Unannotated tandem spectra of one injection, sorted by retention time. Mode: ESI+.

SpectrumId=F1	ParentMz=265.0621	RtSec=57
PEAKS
136.9304 <181>;
144.9800 <614>;
149.0304 <166>;
158.9962 <1000>;
170.9964 <217>;
173.0113 <964>;
177.0049 <261>;
177.0621 <216>;
205.0014 <714>;
219.0182 <456>
END

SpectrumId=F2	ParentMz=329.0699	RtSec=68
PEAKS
136.9303 <427>;
167.0319 <943>;
224.9816 <514>;
239.0369 <507>;
240.9801 <547>;
241.0458 <362>;
252.9785 <402>;
270.9925 <666>;
271.2648 <695>;
283.0619 <1000>
END

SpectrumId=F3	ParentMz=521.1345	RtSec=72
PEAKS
147.0648 <132>;
223.0704 <157>;
281.0510 <766>;
282.0501 <338>;
283.0514 <1000>;
326.9646 <134>;
328.9607 <139>;
343.0135 <173>;
417.0385 <445>;
505.0915 <103>
END

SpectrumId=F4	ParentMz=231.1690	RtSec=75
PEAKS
84.9604 <156>;
86.0968 <369>;
129.0544 <26>;
143.0001 <144>;
143.1432 <25>;
171.0984 <30>;
173.0116 <673>;
185.1649 <52>;
191.0222 <55>;
231.1698 <1000>
END

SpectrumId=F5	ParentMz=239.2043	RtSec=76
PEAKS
84.9601 <16>;
102.1278 <1000>;
185.9005 <15>;
193.0382 <26>;
197.9344 <10>;
221.0843 <29>
END

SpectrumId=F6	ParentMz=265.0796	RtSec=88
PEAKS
144.9804 <175>;
149.0312 <261>;
158.9960 <261>;
173.0112 <1000>;
177.0042 <107>;
177.0627 <274>;
205.0016 <177>;
219.0204 <147>;
219.0510 <190>;
265.0816 <922>
END

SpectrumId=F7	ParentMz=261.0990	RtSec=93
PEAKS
84.9592 <161>;
98.9842 <148>;
163.0581 <114>;
173.0111 <1000>;
197.0889 <151>;
203.0582 <177>;
215.0249 <190>;
215.0601 <365>;
243.0935 <444>;
261.0995 <438>
END

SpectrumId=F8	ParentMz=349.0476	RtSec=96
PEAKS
102.1284 <56>;
136.9296 <116>;
155.0819 <61>;
173.0143 <174>;
185.0375 <40>;
250.8923 <84>;
291.0064 <1000>;
291.0734 <37>;
305.0555 <39>;
309.0117 <157>
END

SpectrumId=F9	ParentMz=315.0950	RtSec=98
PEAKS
155.0839 <46>;
207.0323 <405>;
209.0055 <42>;
215.0613 <52>;
223.0640 <1000>;
225.0434 <65>;
226.9620 <46>;
269.0469 <240>;
281.0521 <402>;
297.0289 <43>
END

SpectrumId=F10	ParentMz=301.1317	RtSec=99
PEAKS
102.1267 <75>;
155.0821 <74>;
239.0368 <68>;
254.9576 <152>;
254.9986 <102>;
255.1272 <111>;
256.0088 <64>;
283.0543 <85>;
285.0492 <387>;
301.1353 <1000>
END

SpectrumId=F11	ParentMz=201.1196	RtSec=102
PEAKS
84.9594 <144>;
136.9314 <134>;
141.9600 <70>;
143.0016 <760>;
155.0811 <1000>;
155.1151 <149>;
156.9824 <73>;
161.0151 <69>;
173.1288 <351>;
183.1122 <168>
END

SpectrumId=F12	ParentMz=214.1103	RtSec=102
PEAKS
84.9595 <143>;
140.9999 <211>;
155.0818 <161>;
156.0851 <302>;
158.0260 <298>;
167.9971 <104>;
173.0126 <816>;
196.0959 <253>;
197.0936 <870>;
214.1090 <1000>
END

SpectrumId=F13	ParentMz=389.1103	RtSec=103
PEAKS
149.0448 <326>;
207.0348 <357>;
223.0662 <898>;
234.9100 <832>;
252.9188 <317>;
281.0527 <943>;
291.0080 <1000>;
297.0852 <298>;
301.1378 <296>;
356.0750 <584>
END

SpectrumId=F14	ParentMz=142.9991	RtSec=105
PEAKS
69.0716 <163>;
83.0856 <107>;
84.9598 <1000>;
97.0284 <35>;
97.1009 <166>;
98.9791 <69>;
115.0897 <32>;
125.0230 <47>;
125.0975 <160>;
143.0015 <692>
END

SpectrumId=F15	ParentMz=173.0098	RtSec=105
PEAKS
84.9598 <764>;
98.9759 <121>;
115.1159 <38>;
127.0253 <161>;
128.9506 <155>;
145.0612 <53>;
145.1252 <145>;
154.9908 <124>;
155.0785 <74>;
173.0125 <1000>
END

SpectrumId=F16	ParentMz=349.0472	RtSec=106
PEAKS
136.9297 <137>;
155.0816 <53>;
173.0109 <184>;
187.0555 <49>;
250.8825 <53>;
271.0255 <47>;
291.0074 <1000>;
303.0470 <139>;
303.1311 <58>;
309.0197 <163>
END

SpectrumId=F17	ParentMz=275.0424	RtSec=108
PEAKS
136.9322 <465>;
182.9696 <1000>;
188.9825 <560>;
217.0561 <951>;
228.9964 <496>;
229.0101 <612>;
234.0188 <530>;
257.0433 <488>;
257.0997 <630>;
257.1501 <495>
END

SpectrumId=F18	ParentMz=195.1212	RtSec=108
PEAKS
89.0594 <251>;
121.0063 <538>;
133.0905 <169>;
136.9327 <713>;
149.0186 <224>;
149.0402 <583>;
167.0660 <247>;
177.0726 <640>;
177.1627 <524>;
195.1228 <1000>
END

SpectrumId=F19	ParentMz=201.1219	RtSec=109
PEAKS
84.9593 <59>;
136.9318 <45>;
143.0013 <358>;
155.0005 <43>;
155.0809 <563>;
155.1178 <84>;
173.1274 <242>;
182.9642 <51>;
183.1134 <103>;
201.1207 <1000>
END

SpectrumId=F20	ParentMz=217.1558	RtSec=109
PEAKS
69.0706 <153>;
72.0820 <93>;
89.0615 <88>;
111.0477 <59>;
111.1164 <1000>;
129.0719 <85>;
129.1269 <370>;
173.0816 <114>;
199.1718 <281>;
217.1560 <510>
END

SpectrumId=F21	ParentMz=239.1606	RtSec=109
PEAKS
84.9593 <88>;
102.1280 <1000>;
185.9083 <54>;
193.0276 <60>;
193.0542 <67>;
193.9270 <53>;
194.9377 <59>;
197.0795 <43>;
221.0811 <151>;
239.1642 <997>
END

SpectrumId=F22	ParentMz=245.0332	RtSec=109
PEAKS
113.0340 <1000>;
157.0386 <129>;
157.0968 <345>;
157.9985 <116>;
158.9759 <190>;
187.0245 <112>;
198.9980 <103>;
203.0558 <96>;
204.0102 <171>;
227.0200 <95>
END

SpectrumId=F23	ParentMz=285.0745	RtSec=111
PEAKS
152.0577 <44>;
155.0825 <45>;
226.0051 <69>;
226.9683 <55>;
227.0267 <45>;
239.0337 <1000>;
244.0214 <80>;
257.0483 <150>;
267.0510 <40>;
267.0934 <42>
END

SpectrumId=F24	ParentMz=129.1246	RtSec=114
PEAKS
57.0719 <53>;
69.0710 <194>;
71.0854 <45>;
73.0650 <58>;
83.0850 <29>;
84.9603 <86>;
85.1011 <45>;
111.0815 <36>;
111.1168 <432>;
129.1274 <1000>
END

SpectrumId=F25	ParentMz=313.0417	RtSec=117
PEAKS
91.0541 <378>;
136.9313 <490>;
149.0246 <564>;
207.0326 <501>;
211.0168 <246>;
223.0683 <853>;
224.9807 <246>;
224.9919 <273>;
255.0046 <1000>;
295.0265 <386>
END

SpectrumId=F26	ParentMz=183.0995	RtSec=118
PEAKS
97.9680 <136>;
98.9837 <222>;
105.0334 <478>;
118.9205 <102>;
127.0147 <397>;
136.9313 <1000>;
137.0567 <155>;
141.9591 <651>;
154.9398 <108>;
155.0462 <975>
END

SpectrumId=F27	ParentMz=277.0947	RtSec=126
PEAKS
84.9610 <81>;
143.0007 <300>;
173.0123 <1000>;
188.9867 <160>;
189.0041 <251>;
219.0536 <322>;
231.0006 <204>;
231.0558 <187>;
235.1693 <103>;
259.1060 <104>
END

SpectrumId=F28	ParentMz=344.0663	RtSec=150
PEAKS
155.0832 <314>;
226.0058 <483>;
240.0348 <330>;
254.0009 <928>;
254.0347 <541>;
256.0088 <500>;
282.0529 <1000>;
285.9869 <603>;
286.0136 <478>;
298.0240 <383>
END

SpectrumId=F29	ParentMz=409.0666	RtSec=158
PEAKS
136.9307 <83>;
211.0166 <211>;
255.0037 <1000>;
291.0079 <314>;
295.0461 <86>;
310.9810 <169>;
311.0329 <88>;
362.9892 <109>;
363.0803 <405>;
390.9914 <98>
END

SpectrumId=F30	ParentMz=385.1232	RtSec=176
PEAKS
147.0648 <137>;
207.0316 <319>;
221.0851 <315>;
239.0329 <438>;
257.0484 <65>;
281.0526 <1000>;
295.1033 <288>;
297.0846 <111>;
339.0956 <64>;
367.1357 <175>
END

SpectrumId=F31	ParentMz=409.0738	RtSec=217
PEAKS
136.9344 <94>;
155.0809 <102>;
211.0142 <182>;
255.0035 <1000>;
273.0211 <98>;
291.0106 <199>;
363.0361 <90>;
363.0722 <352>;
363.0924 <110>;
409.0789 <145>
END

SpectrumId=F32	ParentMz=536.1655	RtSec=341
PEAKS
221.0816 <102>;
223.0591 <37>;
281.0520 <1000>;
326.9645 <76>;
341.0216 <169>;
355.0619 <53>;
415.0298 <82>;
415.0488 <203>;
503.1180 <279>;
519.1526 <42>
END

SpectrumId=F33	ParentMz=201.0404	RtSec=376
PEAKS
84.9557 <137>;
86.0954 <172>;
113.0980 <158>;
143.0079 <1000>;
155.1120 <139>;
165.0884 <143>;
171.0639 <146>;
173.1306 <704>;
182.9660 <352>;
183.0123 <176>
END

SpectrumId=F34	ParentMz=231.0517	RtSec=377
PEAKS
72.0809 <1000>;
84.9605 <71>;
86.0963 <171>;
129.0535 <71>;
132.1014 <267>;
142.9994 <89>;
171.1008 <74>;
173.0126 <391>;
185.0047 <79>;
185.1627 <303>
END

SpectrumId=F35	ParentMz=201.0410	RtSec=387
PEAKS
84.9601 <302>;
111.1177 <150>;
136.9298 <186>;
141.9585 <154>;
143.0009 <1000>;
159.9744 <161>;
173.1290 <727>;
182.9640 <147>;
183.0515 <151>;
183.0783 <136>
END

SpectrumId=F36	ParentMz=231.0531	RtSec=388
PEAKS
72.0816 <1000>;
84.9598 <111>;
86.0966 <204>;
129.0552 <111>;
132.1007 <261>;
143.0013 <119>;
171.1040 <89>;
173.0116 <505>;
185.1655 <273>;
191.0207 <67>
END

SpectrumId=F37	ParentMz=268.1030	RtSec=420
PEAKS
136.0603 <1000>;
195.0944 <35>;
209.9306 <46>;
222.0891 <60>;
222.1562 <46>;
227.0393 <38>;
249.8661 <39>;
250.0399 <72>;
251.9698 <59>;
268.1068 <995>
END

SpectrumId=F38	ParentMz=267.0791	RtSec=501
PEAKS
74.0606 <187>;
155.1140 <101>;
166.0869 <399>;
203.0798 <232>;
221.0817 <391>;
221.1269 <141>;
221.1530 <561>;
249.1322 <125>;
250.9632 <141>;
267.0794 <1000>
END

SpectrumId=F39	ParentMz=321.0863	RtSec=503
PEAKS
140.9882 <62>;
201.0065 <110>;
233.0834 <53>;
261.1189 <37>;
275.0820 <1000>;
279.1217 <43>;
293.0857 <49>;
303.1225 <38>;
303.1387 <55>;
321.0899 <809>
END

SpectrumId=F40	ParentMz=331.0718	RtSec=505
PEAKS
113.0600 <540>;
174.9885 <466>;
176.9977 <525>;
201.1866 <710>;
243.2477 <561>;
271.2602 <825>;
285.0070 <655>;
285.0663 <1000>;
289.9156 <432>;
290.0572 <576>
END

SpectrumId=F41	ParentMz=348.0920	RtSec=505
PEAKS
185.9634 <565>;
197.9683 <172>;
215.9687 <172>;
224.0059 <199>;
227.9793 <193>;
242.0297 <347>;
274.0090 <176>;
302.0385 <203>;
330.0916 <1000>;
348.0913 <258>
END

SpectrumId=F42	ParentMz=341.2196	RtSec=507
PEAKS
126.0906 <19>;
143.1169 <18>;
171.1128 <1000>;
219.0688 <24>;
222.9900 <32>;
224.9690 <17>;
253.0196 <31>;
256.1071 <30>;
295.0522 <29>;
324.9841 <26>
END

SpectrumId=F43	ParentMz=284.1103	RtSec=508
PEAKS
152.0572 <77>;
165.8986 <41>;
195.9490 <57>;
207.9518 <37>;
210.9342 <40>;
210.9484 <37>;
237.9202 <66>;
266.0712 <38>;
266.1494 <98>;
284.1135 <1000>
END

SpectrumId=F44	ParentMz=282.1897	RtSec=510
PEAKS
136.0662 <353>;
150.0734 <473>;
154.0408 <274>;
194.9803 <192>;
223.9986 <206>;
224.0614 <247>;
235.9848 <254>;
254.0868 <220>;
266.0230 <1000>;
282.1903 <347>
END

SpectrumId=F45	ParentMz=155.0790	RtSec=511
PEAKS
81.0709 <67>;
95.0857 <45>;
98.9834 <30>;
109.1004 <57>;
127.0855 <29>;
136.9284 <30>;
137.0594 <34>;
137.0972 <51>;
137.1327 <128>;
155.0806 <1000>
END

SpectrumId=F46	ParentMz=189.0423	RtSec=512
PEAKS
84.9601 <347>;
89.0601 <120>;
101.0959 <172>;
129.9705 <330>;
142.9428 <117>;
143.0004 <1000>;
147.9519 <157>;
147.9804 <395>;
160.9545 <196>;
170.9971 <158>
END

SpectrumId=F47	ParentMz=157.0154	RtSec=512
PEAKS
69.0723 <51>;
83.0873 <57>;
97.0998 <53>;
98.9758 <1000>;
121.0971 <35>;
127.0047 <42>;
139.0762 <69>;
139.1124 <163>;
139.1499 <34>;
157.0164 <522>
END

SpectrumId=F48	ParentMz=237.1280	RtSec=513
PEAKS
125.0573 <249>;
145.0037 <210>;
173.0114 <484>;
181.1193 <238>;
191.0442 <211>;
193.1890 <260>;
201.1622 <248>;
218.9160 <226>;
219.2135 <398>;
221.0832 <1000>
END

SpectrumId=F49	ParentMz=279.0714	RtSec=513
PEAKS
57.0721 <10>;
149.0228 <1000>;
165.0870 <15>;
189.0443 <17>;
193.1597 <13>;
205.0868 <123>;
221.1539 <50>;
233.0710 <138>;
261.1214 <10>
END

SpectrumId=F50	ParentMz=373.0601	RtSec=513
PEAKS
73.0478 <67>;
266.9987 <105>;
268.0019 <65>;
268.9987 <422>;
270.9772 <33>;
283.0498 <33>;
287.0054 <33>;
355.0715 <59>;
357.0706 <1000>;
373.0572 <397>
END

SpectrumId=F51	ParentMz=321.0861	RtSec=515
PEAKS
140.9835 <20>;
142.9999 <15>;
187.0272 <14>;
201.0049 <132>;
215.0607 <25>;
247.1126 <14>;
275.0809 <1000>;
293.0916 <61>;
303.1261 <45>;
321.0874 <944>
END

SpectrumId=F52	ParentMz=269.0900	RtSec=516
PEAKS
136.0611 <210>;
137.0635 <276>;
171.1139 <1000>;
176.9858 <51>;
223.0232 <63>;
223.0592 <101>;
223.0736 <78>;
224.9895 <53>;
251.0290 <56>;
251.2034 <53>
END

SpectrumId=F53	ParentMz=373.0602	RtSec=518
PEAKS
73.0478 <55>;
196.9524 <37>;
267.0003 <101>;
267.9991 <66>;
268.9982 <441>;
283.0502 <39>;
287.0088 <31>;
355.0719 <54>;
357.0704 <1000>;
373.0598 <625>
END

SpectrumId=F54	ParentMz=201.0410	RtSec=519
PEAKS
84.9586 <224>;
86.0960 <85>;
136.9287 <144>;
143.0017 <1000>;
155.0895 <158>;
155.1206 <109>;
159.9806 <101>;
173.1288 <643>;
182.9709 <118>;
183.1143 <102>
END

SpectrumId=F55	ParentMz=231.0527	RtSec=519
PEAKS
72.0815 <784>;
84.9586 <307>;
132.1003 <219>;
142.9997 <235>;
144.0214 <59>;
173.0113 <1000>;
184.8852 <66>;
185.1638 <195>;
188.9823 <56>;
191.0227 <72>
END

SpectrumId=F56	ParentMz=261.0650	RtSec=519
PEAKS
84.9587 <117>;
98.9844 <113>;
145.0494 <72>;
173.0113 <1000>;
197.0906 <419>;
203.0403 <67>;
203.0615 <183>;
214.9130 <99>;
215.0254 <90>;
225.0211 <76>
END

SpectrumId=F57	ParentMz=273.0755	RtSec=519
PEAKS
185.0480 <215>;
209.0664 <315>;
215.0843 <174>;
231.9703 <121>;
254.8449 <747>;
255.0314 <95>;
255.0507 <243>;
255.0671 <1000>;
255.0990 <95>;
273.0766 <369>
END

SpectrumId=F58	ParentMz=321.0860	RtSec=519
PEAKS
140.9825 <22>;
170.9960 <15>;
189.0473 <21>;
201.0075 <116>;
261.1215 <18>;
274.9649 <16>;
275.0812 <1000>;
280.0132 <28>;
293.0945 <58>;
321.0869 <854>
END

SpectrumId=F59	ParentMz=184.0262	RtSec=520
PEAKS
84.9609 <406>;
105.0310 <16>;
125.9856 <41>;
136.9321 <87>;
143.0025 <1000>;
143.1411 <26>;
161.0117 <63>;
166.0441 <27>
END

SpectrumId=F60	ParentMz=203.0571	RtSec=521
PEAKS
98.9718 <141>;
129.0012 <89>;
143.0033 <239>;
145.0123 <99>;
145.1229 <89>;
157.0111 <159>;
157.0301 <160>;
157.0463 <221>;
161.9840 <88>;
203.0573 <1000>
END

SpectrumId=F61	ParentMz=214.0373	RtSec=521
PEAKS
84.9597 <228>;
125.9833 <24>;
141.0008 <19>;
152.0390 <13>;
158.0298 <114>;
173.0114 <1000>;
173.1201 <21>;
183.9225 <58>;
191.0177 <165>;
205.0221 <30>
END

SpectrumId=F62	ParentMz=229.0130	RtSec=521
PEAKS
116.0682 <101>;
118.9163 <69>;
136.9304 <1000>;
154.9373 <38>;
171.1125 <458>;
182.9710 <293>;
182.9840 <51>;
183.1150 <92>;
200.9854 <60>;
211.1047 <81>
END

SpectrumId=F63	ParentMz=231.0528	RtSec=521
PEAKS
72.0817 <223>;
84.9596 <202>;
86.0971 <24>;
132.0986 <40>;
143.0000 <192>;
143.1086 <37>;
144.0046 <25>;
173.0107 <1000>;
185.1628 <31>;
191.0258 <98>
END

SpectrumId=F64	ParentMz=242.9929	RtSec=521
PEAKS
136.9305 <1000>;
155.0452 <232>;
155.0747 <188>;
185.0069 <285>;
185.0599 <443>;
196.9912 <245>;
197.1154 <245>;
224.9761 <261>;
224.9910 <349>;
242.9909 <181>
END

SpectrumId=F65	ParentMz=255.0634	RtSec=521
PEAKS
84.9589 <205>;
136.9286 <172>;
173.0126 <51>;
194.9698 <69>;
196.9773 <86>;
209.0022 <46>;
209.0596 <467>;
227.0716 <300>;
237.0937 <72>;
255.0661 <1000>
END

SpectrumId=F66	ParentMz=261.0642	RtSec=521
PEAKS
84.9600 <149>;
143.0037 <56>;
145.0503 <35>;
159.0009 <46>;
173.0115 <1000>;
191.0260 <68>;
197.0899 <103>;
203.0602 <164>;
214.9194 <58>;
235.0643 <53>
END

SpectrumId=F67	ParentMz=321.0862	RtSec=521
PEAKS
98.9716 <29>;
140.9827 <31>;
152.9852 <30>;
173.0088 <23>;
183.0017 <35>;
201.0067 <207>;
275.0818 <1000>;
275.1199 <28>;
293.0913 <138>;
321.0878 <810>
END

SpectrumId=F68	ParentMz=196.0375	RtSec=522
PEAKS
136.9284 <875>;
138.0436 <439>;
155.0206 <376>;
155.0319 <341>;
158.9986 <804>;
167.0645 <1000>;
177.9589 <385>;
177.9851 <353>;
178.1691 <310>;
187.0306 <565>
END

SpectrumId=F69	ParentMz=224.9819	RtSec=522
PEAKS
118.9157 <61>;
123.0037 <92>;
136.9309 <729>;
141.0804 <66>;
142.9974 <66>;
154.9434 <52>;
165.1119 <54>;
183.0969 <56>;
209.0311 <1000>;
224.9802 <499>
END

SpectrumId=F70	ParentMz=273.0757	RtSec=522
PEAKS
136.9338 <140>;
149.1413 <164>;
190.9758 <155>;
209.0559 <259>;
215.0642 <142>;
226.9671 <225>;
227.0230 <270>;
254.8463 <1000>;
255.0699 <905>;
273.0797 <666>
END

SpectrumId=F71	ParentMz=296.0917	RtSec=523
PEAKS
84.9605 <40>;
183.0797 <33>;
184.0223 <45>;
209.0622 <107>;
227.0721 <97>;
249.8753 <154>;
255.0667 <1000>;
255.1006 <41>;
267.8860 <39>;
273.0733 <219>
END

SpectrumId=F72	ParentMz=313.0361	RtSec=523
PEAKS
136.9326 <227>;
209.0613 <122>;
220.8828 <87>;
223.0722 <63>;
224.9842 <329>;
227.0735 <112>;
255.0331 <100>;
255.0657 <1000>;
267.0653 <128>;
273.0755 <228>
END

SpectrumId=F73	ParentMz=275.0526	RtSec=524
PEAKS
136.9319 <881>;
182.9706 <1000>;
183.0705 <202>;
187.0272 <297>;
188.9823 <365>;
201.0088 <184>;
217.0345 <222>;
229.0073 <320>;
234.0183 <420>;
257.0355 <172>
END

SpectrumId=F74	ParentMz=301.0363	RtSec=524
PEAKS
127.0079 <53>;
209.0600 <103>;
227.0693 <79>;
255.0660 <1000>;
255.1295 <95>;
273.0761 <241>;
282.8941 <101>;
283.0615 <86>;
285.0528 <119>;
301.0349 <57>
END

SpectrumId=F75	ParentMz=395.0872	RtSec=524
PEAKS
136.9285 <283>;
224.9782 <129>;
231.1738 <145>;
297.0297 <159>;
297.0579 <148>;
307.0416 <1000>;
325.0483 <189>;
337.0464 <324>;
337.0952 <140>;
349.0473 <190>
END

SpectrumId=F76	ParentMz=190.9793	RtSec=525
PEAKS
84.9605 <130>;
105.9627 <193>;
135.0780 <271>;
144.9798 <92>;
145.0188 <294>;
145.1245 <193>;
149.9524 <1000>;
172.9875 <85>;
173.0124 <376>;
182.0712 <252>
END

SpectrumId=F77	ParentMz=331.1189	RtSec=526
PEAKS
185.9574 <432>;
224.0173 <440>;
255.0749 <339>;
257.0823 <358>;
271.2575 <368>;
284.9944 <1000>;
285.0721 <824>;
290.0548 <431>;
303.0834 <337>;
313.0517 <448>
END

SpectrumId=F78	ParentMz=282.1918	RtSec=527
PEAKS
136.0614 <197>;
152.0382 <197>;
194.9744 <409>;
224.0592 <346>;
234.9170 <286>;
236.0884 <546>;
240.9542 <441>;
264.0828 <289>;
264.1327 <303>;
266.0209 <1000>
END

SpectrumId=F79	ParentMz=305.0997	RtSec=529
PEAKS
182.0384 <262>;
189.0333 <271>;
189.1290 <712>;
219.0730 <317>;
256.1098 <1000>;
259.1176 <592>;
276.1057 <244>;
285.0089 <282>;
287.1015 <294>;
287.1576 <345>
END

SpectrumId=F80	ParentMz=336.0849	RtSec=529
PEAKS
159.9445 <300>;
169.9671 <286>;
185.9588 <178>;
186.9671 <198>;
197.9604 <1000>;
208.0678 <295>;
215.9718 <196>;
243.9636 <208>;
262.0104 <211>;
290.0519 <328>
END

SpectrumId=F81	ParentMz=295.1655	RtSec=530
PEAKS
86.0971 <500>;
136.0726 <215>;
182.0802 <529>;
207.0317 <217>;
207.1743 <136>;
237.1480 <128>;
254.0946 <234>;
276.8638 <266>;
277.1150 <144>;
295.1612 <1000>
END

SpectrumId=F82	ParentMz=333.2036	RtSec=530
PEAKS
86.0934 <42>;
128.1051 <69>;
171.1163 <121>;
188.1270 <920>;
231.1743 <43>;
297.1826 <169>;
313.0560 <75>;
315.1448 <41>;
315.1913 <133>;
333.2017 <1000>
END

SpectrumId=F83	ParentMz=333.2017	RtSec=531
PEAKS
86.0956 <50>;
171.1066 <53>;
188.1275 <790>;
251.1786 <49>;
273.1761 <76>;
273.1854 <59>;
297.1735 <79>;
297.1973 <154>;
315.2003 <104>;
333.2018 <1000>
END

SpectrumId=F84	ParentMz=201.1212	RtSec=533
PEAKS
84.9592 <28>;
86.0961 <38>;
141.9618 <25>;
143.0012 <146>;
173.1288 <299>;
182.9859 <47>;
183.0662 <34>;
183.0805 <39>;
183.1139 <80>;
201.1242 <1000>
END

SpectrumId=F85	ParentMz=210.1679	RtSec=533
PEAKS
124.9754 <151>;
136.0763 <245>;
164.1051 <403>;
169.0366 <468>;
187.0420 <205>;
192.0427 <125>;
192.0671 <208>;
192.1004 <499>;
192.1083 <125>;
210.1697 <1000>
END

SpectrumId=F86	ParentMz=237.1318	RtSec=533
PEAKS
57.0710 <235>;
85.0285 <253>;
121.0046 <258>;
125.0575 <321>;
145.0492 <342>;
149.0426 <418>;
165.9015 <226>;
193.1949 <259>;
221.0829 <1000>;
237.1349 <476>
END

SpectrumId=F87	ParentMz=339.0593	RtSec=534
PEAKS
188.9728 <368>;
200.9649 <210>;
218.9804 <297>;
220.9964 <247>;
222.9832 <146>;
233.0324 <262>;
255.1101 <178>;
282.0474 <230>;
293.0573 <539>;
339.0610 <1000>
END

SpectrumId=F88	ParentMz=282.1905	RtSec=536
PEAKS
57.0721 <232>;
152.0347 <283>;
190.0215 <951>;
208.0296 <925>;
224.0728 <459>;
236.1144 <471>;
250.0015 <242>;
265.0726 <250>;
266.0026 <375>;
266.0239 <1000>
END

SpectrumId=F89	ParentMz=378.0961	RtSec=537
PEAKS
155.9536 <625>;
177.9913 <916>;
185.9596 <1000>;
201.9940 <587>;
224.0132 <601>;
226.0327 <709>;
242.0280 <969>;
255.9981 <987>;
256.0125 <559>;
304.0174 <629>
END

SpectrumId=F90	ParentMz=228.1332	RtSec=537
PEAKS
128.9496 <32>;
140.9883 <48>;
141.1011 <133>;
141.9513 <29>;
169.0982 <156>;
170.0191 <42>;
186.9952 <70>;
211.1096 <1000>;
215.0544 <23>;
228.1342 <269>
END

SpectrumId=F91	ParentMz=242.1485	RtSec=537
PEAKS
86.0973 <42>;
142.9991 <64>;
165.8983 <49>;
195.9334 <46>;
196.0420 <71>;
197.1282 <518>;
208.0287 <48>;
224.0708 <94>;
225.1231 <1000>;
242.1486 <373>
END

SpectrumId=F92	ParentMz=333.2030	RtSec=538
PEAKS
128.1026 <67>;
171.1119 <174>;
188.1276 <951>;
231.1716 <143>;
251.1779 <90>;
273.1808 <97>;
297.1815 <308>;
315.1849 <146>;
315.2114 <73>;
333.2013 <1000>
END

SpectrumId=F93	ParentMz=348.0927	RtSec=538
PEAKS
171.9846 <382>;
185.9651 <943>;
189.1221 <324>;
225.9951 <567>;
227.9865 <641>;
242.0231 <245>;
256.0523 <226>;
270.0732 <284>;
290.0380 <348>;
330.0814 <1000>
END

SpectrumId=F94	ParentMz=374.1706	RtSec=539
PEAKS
73.0478 <61>;
219.0739 <35>;
256.1107 <48>;
268.0005 <110>;
268.9981 <218>;
269.9983 <386>;
288.0070 <55>;
356.0776 <92>;
357.0566 <39>;
358.0709 <1000>
END

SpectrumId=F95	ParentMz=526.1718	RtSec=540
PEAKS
199.9826 <86>;
271.9991 <142>;
275.9932 <1000>;
277.0107 <79>;
287.9921 <132>;
290.0446 <170>;
299.9964 <102>;
360.0162 <327>;
363.0782 <106>;
378.0273 <565>
END

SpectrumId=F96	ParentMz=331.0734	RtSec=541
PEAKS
169.9655 <389>;
185.9613 <1000>;
208.9759 <394>;
215.9713 <458>;
224.0118 <520>;
242.0242 <414>;
256.9991 <479>;
273.0730 <322>;
284.9979 <931>;
285.0677 <416>
END

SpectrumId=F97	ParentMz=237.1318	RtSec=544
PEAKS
57.0731 <298>;
85.0304 <171>;
125.0590 <291>;
145.0471 <318>;
149.0376 <283>;
163.0598 <349>;
191.1434 <167>;
195.0778 <175>;
219.2137 <268>;
221.0871 <1000>
END

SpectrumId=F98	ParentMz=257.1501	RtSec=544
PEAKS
145.1199 <349>;
154.9666 <453>;
169.9661 <232>;
185.9066 <213>;
186.9970 <213>;
211.1663 <194>;
215.0295 <348>;
215.9711 <349>;
229.1586 <944>;
257.1517 <1000>
END

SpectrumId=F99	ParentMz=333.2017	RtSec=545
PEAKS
171.1147 <101>;
174.1114 <254>;
188.1287 <763>;
231.1711 <107>;
251.1842 <44>;
273.1793 <119>;
297.1708 <97>;
297.1891 <113>;
315.1938 <176>;
333.2039 <1000>
END

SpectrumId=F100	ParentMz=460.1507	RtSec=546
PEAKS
215.9730 <128>;
222.0851 <87>;
242.0412 <80>;
284.0462 <1000>;
297.0522 <114>;
298.0616 <80>;
310.0582 <126>;
338.0552 <631>;
386.0748 <596>;
460.1509 <74>
END

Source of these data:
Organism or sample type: Aspergillus sydowii
Instrument: TripleTOF 5600
Study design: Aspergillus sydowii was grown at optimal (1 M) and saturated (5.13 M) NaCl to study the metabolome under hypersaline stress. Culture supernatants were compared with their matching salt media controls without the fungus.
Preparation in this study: Cell-free supernatant lyophilized, extracted with cold acetone, resuspended in water:acetonitrile 95:5. Phenyl-Hexyl nanoLC, TripleTOF 5600+ ESI positive, data-dependent acquisition.
Method: TripleTOF 5600+ positive, Phenyl-Hexyl nanoLC
Treatment: 5.13 M NaCl
Material: culture supernatant
Time: 4 days
Strain: EXF-12860
Data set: Untargeted Metabolomics of cell-free extracts from Aspergillus sydowii grown under low- and high-salt conditions
Tags: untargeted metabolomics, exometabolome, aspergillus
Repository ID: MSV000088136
